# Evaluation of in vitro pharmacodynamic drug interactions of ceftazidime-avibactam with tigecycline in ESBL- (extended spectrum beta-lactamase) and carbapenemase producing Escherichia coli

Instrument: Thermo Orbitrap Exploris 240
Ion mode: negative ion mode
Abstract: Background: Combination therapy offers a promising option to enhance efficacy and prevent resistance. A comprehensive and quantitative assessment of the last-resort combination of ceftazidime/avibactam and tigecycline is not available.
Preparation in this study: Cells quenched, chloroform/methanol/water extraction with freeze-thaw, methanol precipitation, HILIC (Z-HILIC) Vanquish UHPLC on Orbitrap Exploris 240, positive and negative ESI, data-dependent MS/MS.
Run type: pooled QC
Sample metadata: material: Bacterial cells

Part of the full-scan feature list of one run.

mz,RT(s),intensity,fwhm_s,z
78.9590,746,3.1e5,3,-
191.0197,746,5.6e5,2,-
272.8831,746,4.9e5,4,-
195.9058,746,3.5e5,4,1
192.9114,746,1.2e5,6,-
246.9551,746,1.0e5,4,-
160.0252,746,7.0e4,3,-
245.1142,747,2.3e5,6,1
273.8830,747,1.1e5,4,1
227.1038,747,7.8e4,6,-
176.9360,748,9.7e5,2,-
89.0244,748,3.7e5,59,-
274.8722,748,2.8e5,9,-
182.9969,748,2.2e5,11,1
78.9590,750,1.8e6,10,-
254.9133,750,2.4e5,9,-
229.0118,750,1.5e5,7,-
198.9179,750,1.4e5,12,-
296.8200,750,9.7e4,6,1
532.8409,750,9.5e4,11,-
450.8383,750,7.3e4,12,-
176.9360,750,2.1e6,6,-
197.8950,750,8.4e5,7,1
292.9234,750,4.2e5,6,-
194.9005,750,4.1e5,7,-
314.9054,750,4.1e5,11,-
216.9284,750,3.6e5,12,-
178.9728,750,2.3e5,17,-
184.9857,750,1.3e5,9,-
330.8794,750,1.2e5,11,-
158.9254,750,1.0e5,7,-
334.8797,750,9.0e4,6,-
329.0756,750,8.8e4,6,-
179.8845,750,8.3e4,7,-
178.8843,751,8.2e5,7,-
231.0986,751,4.5e5,5,1
412.8826,751,2.7e5,9,-
213.0881,751,2.1e5,5,1
232.9024,751,1.4e5,12,-
428.8563,751,1.0e5,9,-
278.9495,751,9.1e4,6,-
61.0182,751,2.1e6,5,-
174.9470,751,6.0e5,13,-
236.9027,751,1.0e5,9,-
207.9921,751,9.9e4,9,-
434.8645,753,1.1e5,13,-
184.9584,753,9.4e4,5,-
116.9286,753,1.8e5,5,-
152.9864,754,7.7e5,6,1
336.8875,754,1.0e5,14,-
166.9752,754,8.9e4,5,-
257.9748,754,7.4e4,5,-
61.0181,755,2.0e6,4,-
240.0183,755,8.5e4,5,-
191.0198,756,1.1e6,12,1
272.8832,756,4.7e5,8,-
83.0251,756,3.8e5,8,-
352.8615,756,7.1e4,15,-
133.0143,756,5.8e5,4,-
106.0411,756,9.9e4,3,-
273.8831,756,8.6e4,8,1
61.0181,759,1.9e6,2,-
147.0300,759,1.1e6,15,-
217.0830,759,2.0e5,11,1
155.0018,760,5.1e5,4,-
313.9310,760,8.1e4,5,-
116.9286,760,2.5e5,15,-
83.0251,761,3.9e5,13,-
62.7837,761,3.1e5,2,-
106.0411,761,1.1e5,2,-
191.0198,762,9.5e5,7,-
155.0018,762,5.4e5,9,-
523.9992,762,8.0e4,7,1
62.7837,763,4.1e5,3,-
685.0057,763,1.3e5,5,1
603.0031,763,1.3e5,5,1
463.9781,763,7.7e4,8,-
587.0292,763,3.2e5,6,1
448.0043,763,2.1e5,7,1
205.0354,763,1.9e5,19,-
356.1038,763,8.7e4,22,-
133.0143,764,7.3e5,16,-
168.9813,764,1.2e5,6,-
545.9807,764,1.1e5,8,-
73.0295,765,4.9e5,22,-
156.9909,765,4.0e5,18,-
61.0181,765,2.1e6,8,-
618.0850,765,4.8e5,5,1
259.0224,766,1.5e5,7,-
377.0342,766,9.3e4,5,-
420.0220,767,1.9e5,6,1
233.0780,768,4.3e5,11,1
179.0382,768,1.5e5,10,-
61.0183,768,2.0e6,3,-
345.0080,768,8.0e4,9,-
246.0275,769,2.2e5,12,-
366.9901,769,9.8e4,14,-
61.0181,770,2.0e6,5,-
269.0127,770,2.1e5,15,-
124.0197,770,1.7e5,13,-
96.9696,771,1.5e6,6,-
246.0337,771,1.1e5,11,-
284.9867,771,8.2e4,15,-
248.0302,771,7.5e4,12,-
261.0381,772,1.3e6,6,1
219.0623,772,1.6e5,6,1
179.0382,773,1.6e5,9,-
61.0181,774,2.0e6,5,-
678.0948,775,5.2e5,6,1
338.5444,776,1.7e6,6,1
339.0462,776,3.5e5,6,2
349.5356,776,1.1e5,6,-
700.0767,776,6.9e4,6,1
61.0181,776,2.0e6,3,-
155.0019,776,6.1e5,18,-
259.0225,777,1.9e5,6,1
115.0038,778,1.5e6,4,1
71.0139,778,4.6e5,5,1
61.0182,778,1.9e6,3,-
156.9910,780,4.0e5,8,-
289.0331,781,3.3e5,6,1
179.0382,782,1.4e5,5,-
314.9305,782,8.5e4,40,-
83.0251,783,4.0e5,12,-
65.0145,783,2.1e5,64,-
106.0411,783,1.3e5,2,-
89.0244,784,3.8e5,31,-
374.0632,785,1.4e5,6,2
61.0181,786,2.0e6,3,-
362.0512,786,9.9e5,7,1
173.0093,786,6.5e5,6,1
129.0195,786,3.1e5,4,1
189.0518,786,2.8e5,5,1
286.9120,786,1.4e5,33,-
85.0295,786,1.1e5,9,-
313.9310,786,2.1e5,41,-
601.1620,786,9.0e4,5,1
639.1087,787,1.2e6,5,1
232.9247,787,1.0e5,35,-
203.0675,787,8.4e4,5,-
61.0181,788,1.9e6,2,-
156.9910,788,4.2e5,6,-
96.9697,789,6.5e5,4,-
146.9661,790,4.9e5,15,-
242.1511,790,1.3e5,9,1
141.0171,792,2.3e6,3,-
61.0181,792,1.9e6,4,-
156.9910,793,3.9e5,10,-
423.0303,793,1.2e5,20,1
402.9954,793,9.0e5,7,1
424.9773,795,8.2e4,8,1
61.0181,796,1.9e6,5,-
155.0018,796,5.8e5,5,-
355.9783,798,7.6e4,33,-
146.9660,799,5.5e5,11,-
460.2052,800,1.1e5,8,1
119.0171,801,2.1e5,17,-
480.9820,801,7.4e4,9,1
61.0181,802,1.9e6,3,-
156.9910,802,3.8e5,6,-
155.0019,803,5.9e5,8,-
83.0251,803,3.8e5,11,-
531.2420,804,2.2e6,6,1
61.0181,804,2.0e6,4,-
133.0143,804,7.2e5,21,-
553.2239,804,2.0e5,6,1
569.1981,804,7.8e4,6,1
96.9697,805,4.7e5,34,-
141.0170,807,2.2e6,5,-
61.0181,807,1.9e6,4,-
96.9601,807,1.3e6,3,-
259.0224,808,4.6e5,6,1
134.8947,808,1.0e6,9,-
241.0579,808,6.6e5,4,1
149.0093,808,1.5e5,9,-
106.0411,808,1.0e5,3,-
96.9601,809,1.7e6,6,-
133.0143,809,1.6e6,6,-
236.9529,809,5.0e5,23,1
116.9286,809,4.6e5,32,-
191.0199,809,4.4e5,6,1
195.9059,809,3.5e5,9,1
136.8918,809,2.9e5,11,-
205.0354,809,1.6e5,6,-
192.9115,809,1.2e5,10,-
216.9095,809,1.1e5,5,-
133.9918,809,1.1e5,11,-
135.8949,809,1.0e5,12,-
236.9880,810,1.2e5,4,-
356.1719,810,1.1e5,13,-
822.6259,810,8.9e4,9,3
61.0181,812,1.8e6,5,-
141.0170,813,2.1e6,4,-
116.9286,813,3.7e5,18,-
119.0171,814,2.1e5,3,-
155.0018,814,6.1e5,9,-
386.0164,814,1.4e5,9,1
141.0170,817,2.2e6,3,-
288.9089,817,7.4e4,21,-
258.0384,818,2.0e5,9,1
146.9660,819,4.1e5,7,-
133.0143,820,1.2e6,4,-
184.9857,822,5.4e5,4,-
313.9310,822,2.2e5,22,-
278.0005,822,1.8e5,70,-
155.0018,823,6.4e5,5,-
156.9909,823,4.1e5,36,-
179.0382,823,1.6e5,43,-
133.0143,823,1.4e6,3,-
184.9857,823,5.7e5,4,1
83.0251,823,4.5e5,2,-
235.9536,823,1.9e5,70,-
517.2262,823,1.0e5,9,1
61.0181,824,1.8e6,4,-
286.9119,825,1.7e5,22,-
232.9247,825,1.1e5,22,-
252.9786,825,8.7e4,59,-
61.0181,825,1.9e6,4,-
250.9816,826,1.8e5,61,-
83.0251,828,4.1e5,6,-
89.0244,828,3.6e5,21,-
210.9317,828,1.5e5,58,-
141.0170,828,2.1e6,7,-
808.6222,829,2.1e5,9,3
133.0143,830,1.8e6,7,-
809.6252,831,8.1e4,9,-
794.9532,831,7.9e4,9,-
208.9347,832,3.6e5,61,-
220.9710,832,7.4e4,36,-
429.0880,832,5.3e5,20,1
340.1128,832,2.0e5,6,1
61.0181,833,1.9e6,4,-
179.0382,833,1.8e5,3,-
356.0869,833,7.9e4,6,1
155.0018,833,6.8e5,11,-
106.0411,835,7.7e4,6,-
274.1409,835,2.5e5,5,1
71.0139,835,7.2e4,91,-
433.1319,836,1.1e5,13,1
83.0251,837,4.6e5,10,-
411.1501,837,9.6e5,9,1
428.1271,837,7.4e4,8,-
236.9880,838,3.6e5,8,1
801.3243,838,1.7e5,6,1
489.0930,838,1.7e5,7,-
149.0092,838,1.1e5,8,-
314.9654,838,9.5e4,8,-
235.9916,838,8.9e4,8,-
817.2976,838,7.3e4,6,1
73.0295,838,5.0e5,36,-
445.0877,838,3.5e5,6,1
779.3418,838,2.9e5,5,1
97.2930,838,9.9e4,6,-
191.0198,839,8.1e5,5,1
427.1238,839,4.2e5,8,-
263.4754,839,1.7e5,9,2
487.1352,839,1.0e5,6,1
61.0181,840,2.2e6,6,-
505.9884,840,1.2e6,9,1
426.0226,840,2.2e5,11,1
87.0088,840,7.3e4,40,-
155.0019,840,7.5e5,9,-
89.0244,840,4.1e5,18,-
205.0354,840,2.9e5,9,1
119.0171,840,2.4e5,33,-
341.1469,840,9.6e4,6,1
587.9786,840,9.5e4,10,-
386.1212,840,7.0e4,6,-
115.0038,841,1.6e5,61,1
61.0181,842,2.2e6,4,-
106.0411,842,1.1e5,3,-
527.9702,842,9.6e4,13,-
344.1467,842,7.6e4,5,-
449.1058,842,1.1e5,11,-
179.0382,843,1.5e5,14,-
141.0170,844,2.0e6,3,-
195.9059,844,2.2e5,13,-
235.9536,845,2.1e5,12,-
192.9115,845,7.6e4,13,-
141.0170,845,2.0e6,11,-
194.9059,847,1.7e6,13,-
61.0181,847,1.9e6,3,-
402.0113,847,8.9e5,8,1
272.8832,847,3.2e5,10,-
210.9317,847,1.8e5,12,-
275.0885,848,1.6e5,6,1
423.9934,848,8.6e4,6,-
314.9305,848,8.1e4,11,-
273.8832,848,7.4e4,11,-
155.0018,849,6.8e5,7,-
116.9286,849,3.7e5,11,-
208.9347,849,4.4e5,12,-
313.9311,849,2.6e5,11,-
286.9120,849,1.7e5,10,-
91.0302,849,8.2e4,135,-
288.9090,850,7.7e4,11,-
604.0697,852,2.2e5,5,1
620.0531,853,3.1e5,6,1
89.0244,854,3.6e5,6,-
337.0779,854,7.6e4,6,-
402.9953,854,7.4e4,6,-
61.0181,854,2.0e6,6,-
73.0295,854,4.8e5,15,-
106.0411,855,1.4e5,2,-
375.2186,856,1.2e5,9,-
395.2335,856,1.0e5,8,-
569.3444,856,8.3e4,7,-
178.1213,857,6.1e5,9,-
261.1276,857,3.4e5,15,-
381.2388,857,2.4e5,9,-
539.3881,857,1.7e5,6,-
533.3678,857,1.1e5,7,-
277.1015,857,1.1e5,13,-
575.3647,857,9.9e4,8,-
353.2366,857,9.3e4,7,-
160.0825,857,8.8e4,16,-
61.0181,857,2.1e6,11,-
155.0019,857,6.8e5,6,-
136.0995,857,6.7e5,9,-
184.9858,857,5.3e5,42,-
131.0827,857,2.1e5,8,-
359.2568,857,2.1e5,7,-
162.0981,857,1.9e5,9,-
180.1216,857,1.8e5,8,-
742.0676,858,5.4e5,6,1
397.2127,858,7.2e4,10,-
141.0170,858,1.9e6,7,-
237.0832,858,8.9e4,18,-
179.0383,859,1.9e5,61,-
255.1075,859,9.1e4,13,-
133.0143,861,2.3e6,5,-
146.9661,861,4.4e5,17,-
264.1021,862,7.6e4,14,-
89.0244,862,3.9e5,9,-
96.9697,862,2.6e5,121,-
106.0411,863,1.1e5,4,-
141.0170,864,1.9e6,3,-
146.9661,865,6.0e5,4,-
133.0143,867,2.0e6,4,-
141.0170,867,1.9e6,4,-
116.9286,870,3.5e5,16,-
155.0019,871,6.9e5,7,-
444.0563,871,1.3e5,23,-
61.0181,874,1.9e6,8,-
155.0018,874,7.4e5,4,-
134.8948,874,4.1e5,16,-
78.9591,874,4.7e5,4,-
305.0688,874,3.3e5,6,2
611.1443,874,2.5e5,6,1
194.9059,875,2.0e6,11,-
61.0181,875,2.0e6,5,-
195.9059,875,2.8e5,9,-
192.9115,875,9.3e4,10,-
191.0199,875,3.7e5,6,1
205.0354,875,2.1e5,6,1
136.8918,875,1.3e5,16,-
244.9524,875,1.1e5,4,-
783.2183,875,1.1e5,6,2
166.9752,876,7.1e5,7,1
246.0620,876,5.6e5,8,1
83.0251,876,4.7e5,17,-
156.9910,876,3.4e5,5,-
65.0145,876,2.4e5,51,-
106.0412,876,1.9e5,2,-
442.0174,877,5.4e5,9,1
228.0515,877,2.1e5,8,1
304.0610,877,7.6e4,6,-
61.0181,877,2.0e6,8,-
141.0170,878,1.8e6,7,-
482.9614,878,2.2e5,11,1
155.0018,880,6.7e5,4,-
89.0245,880,3.5e5,5,-
249.0955,880,1.1e5,9,-
325.0838,881,1.8e5,8,1
227.1014,881,1.5e5,10,1
146.9661,882,8.8e5,5,-
209.0771,882,8.4e4,10,-
319.0636,882,8.3e4,8,-
150.1151,882,2.1e5,8,-
236.0961,882,9.4e4,8,-
160.0824,882,8.8e4,9,-
233.1215,884,3.1e5,10,-
61.0181,885,1.9e6,4,-
141.0170,885,1.8e6,6,-
155.0018,885,7.2e5,6,-
61.0181,886,1.9e6,3,-
346.0271,887,7.1e4,31,-
61.0181,888,1.9e6,2,-
60.0194,888,8.8e4,5,-
61.0181,889,1.9e6,6,-
630.1034,889,9.6e4,6,2
133.0143,890,2.0e6,3,-
579.0268,890,8.8e5,6,1
402.9954,890,2.5e5,7,1
289.0100,890,1.5e5,7,2
601.0089,890,1.2e5,6,1
300.0009,890,7.4e4,6,2
155.0018,891,7.2e5,4,-
141.0170,892,1.8e6,5,-
155.0018,893,7.3e5,3,-
